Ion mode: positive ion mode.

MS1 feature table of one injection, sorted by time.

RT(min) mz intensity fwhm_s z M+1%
7.16 257.182 6.4e1 4 - -
7.16 133.106 2.8e1 4 - -
7.16 167.140 2.3e1 3 - -
7.16 695.339 2.3e1 3 - -
7.16 163.040 2.0e1 3 - -
7.17 603.380 2.9e1 4 - -
7.18 360.261 4.6e1 5 - -
7.20 115.968 2.0e1 11 - -
7.20 154.993 1.5e1 6 - -
7.21 497.118 7.6e1 4 - -
7.21 498.128 2.1e1 4 - -
7.21 102.017 1.6e1 4 - -
7.22 141.965 3.7e1 4 - -
7.23 186.956 3.9e1 10 - -
7.25 203.176 3.1e1 4 - -
7.26 130.970 6.9e1 54 - -
7.30 158.004 3.5e1 15 - -
7.32 112.022 3.4e1 12 - -
7.34 141.964 3.6e1 6 - -
7.37 226.176 4.5e1 6 - -
7.40 186.959 4.4e1 12 - -
7.40 171.991 1.6e1 5 - -
7.41 154.992 2.0e1 8 - -
7.41 258.876 1.4e1 3 - -
7.42 110.023 2.2e1 8 - -
7.42 130.012 1.9e1 10 - -
7.42 102.019 1.8e1 11 - -
7.43 100.511 1.4e1 15 - -
7.46 100.517 2.0e1 6 - -
7.46 143.966 1.4e1 3 - -
7.47 299.195 1.7e1 3 - -
7.48 102.018 1.9e1 8 - -
7.48 169.981 1.6e1 9 - -
7.49 112.019 2.9e1 12 - -
7.52 147.122 6.4e1 4 - -
7.53 165.128 8.1e1 4 - -
7.53 158.007 3.1e1 7 - -
7.54 110.019 1.8e1 4 - -
7.55 525.108 3.3e1 6 - -
7.55 838.206 1.6e1 4 - -
7.56 612.247 2.3e1 5 1 63
7.58 362.273 4.3e1 3 1 33
7.59 196.141 6.1e1 4 - -
7.59 489.328 4.3e1 3 - -
7.59 389.142 3.1e1 5 - -
7.59 337.178 1.9e1 4 - -
7.59 154.995 1.8e1 5 - -
7.59 213.145 7.7e1 4 - -
7.59 177.126 7.3e1 4 - -
7.59 686.402 5.2e1 3 - -
7.59 369.186 4.7e1 5 - -
7.59 267.061 3.8e1 4 - -
7.59 151.115 2.5e1 4 - -
7.59 171.104 2.3e1 3 - -
7.60 366.135 8.0e1 6 - -
7.60 133.104 4.7e1 5 - -
7.60 348.261 3.9e1 4 - -
7.60 426.154 3.5e1 3 - -
7.60 167.141 3.4e1 5 - -
7.61 213.142 7.3e1 6 - -
7.64 186.956 2.9e1 6 - -
7.64 158.002 2.3e1 4 - -
7.65 115.971 1.9e1 12 - -
7.67 130.012 1.9e1 11 - -
7.68 238.062 6.6e1 4 - -
7.69 119.087 1.4e1 6 - -
7.70 279.085 5.9e1 5 - -
7.70 197.149 4.7e1 4 - -
7.70 128.958 4.4e1 7 - -
7.70 158.008 3.6e1 3 - -
7.73 114.974 1.8e1 6 - -
7.73 156.967 1.4e1 7 - -
7.74 110.026 1.9e1 4 - -
7.74 154.996 1.4e1 5 - -
7.75 186.952 3.8e1 4 - -
7.75 159.974 1.4e1 6 - -
7.75 111.988 2.4e1 14 - -
7.75 110.022 2.1e1 7 - -
7.81 100.513 2.2e1 13 - -
7.81 112.021 3.6e1 37 - -
7.84 186.955 4.6e1 7 - -
7.86 186.960 5.1e1 12 - -
7.86 141.962 4.0e1 19 - -
7.88 102.013 1.5e1 8 - -
7.88 112.963 1.3e1 8 - -
7.90 524.231 3.4e1 5 - -
7.91 128.956 5.8e1 49 - -
7.91 682.223 2.1e1 4 - -
7.92 680.220 2.3e1 6 - -
7.93 301.239 6.9e1 6 1 21
7.93 607.271 5.7e1 5 - -
7.93 505.253 3.2e1 3 - -
7.93 679.218 1.9e1 5 - -
7.94 113.969 6.6e1 55 - -
7.94 531.265 5.0e1 5 - -
7.94 257.220 4.7e1 5 - -
7.94 130.013 1.8e1 5 - -
7.95 159.967 1.6e1 6 - -
7.96 638.190 8.4e1 5 - -
7.97 110.021 2.1e1 5 - -
